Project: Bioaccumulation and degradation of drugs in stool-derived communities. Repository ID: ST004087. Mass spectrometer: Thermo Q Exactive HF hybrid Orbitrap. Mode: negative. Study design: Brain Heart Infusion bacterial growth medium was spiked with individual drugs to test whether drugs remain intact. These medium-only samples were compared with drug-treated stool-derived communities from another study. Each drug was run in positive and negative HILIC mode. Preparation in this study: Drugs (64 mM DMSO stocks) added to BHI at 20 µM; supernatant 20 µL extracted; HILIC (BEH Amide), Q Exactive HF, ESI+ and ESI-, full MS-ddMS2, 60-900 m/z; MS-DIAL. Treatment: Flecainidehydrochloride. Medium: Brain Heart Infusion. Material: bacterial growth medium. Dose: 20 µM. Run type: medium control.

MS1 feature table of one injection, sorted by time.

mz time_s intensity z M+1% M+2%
281.115 49 1.4e5 - - -
137.035 49 1.3e5 - - -
273.146 49 1.3e5 - - -
480.172 49 1.1e6 1 26 -
331.156 49 7.4e5 - - -
295.109 49 7.3e5 - - -
584.130 49 5.4e5 1 28 -
257.078 49 3.6e5 - - -
227.089 49 3.4e5 - - -
509.209 49 3.1e5 - - -
410.210 49 2.8e5 - - -
271.166 49 2.8e5 - - -
256.950 49 2.6e5 - - -
413.209 49 2.6e5 - - -
394.198 49 2.3e5 - - -
558.204 49 2.2e5 - - -
182.388 49 2.2e5 - - -
221.056 49 2.2e5 - - -
229.083 49 2.0e5 - - -
439.257 49 2.0e5 - - -
415.168 49 2.0e5 - - -
240.088 49 1.9e5 - - -
604.192 49 1.8e5 - - -
179.034 49 1.4e5 - - -
112.016 49 5.8e5 - - -
194.045 49 5.2e5 - - -
248.060 49 3.1e5 - - -
184.078 49 2.4e5 - - -
290.107 49 2.2e5 - - -
282.019 49 2.1e5 - - -
538.293 49 2.0e5 - - -
316.119 49 1.8e5 - - -
274.130 49 1.8e5 - - -
154.087 49 1.6e5 - - -
110.691 49 1.6e5 - - -
218.997 49 1.5e5 - - -
72.775 49 1.4e5 - - -
342.203 50 1.1e6 1 21 -
243.135 50 7.4e5 - - -
425.209 50 5.3e5 - - -
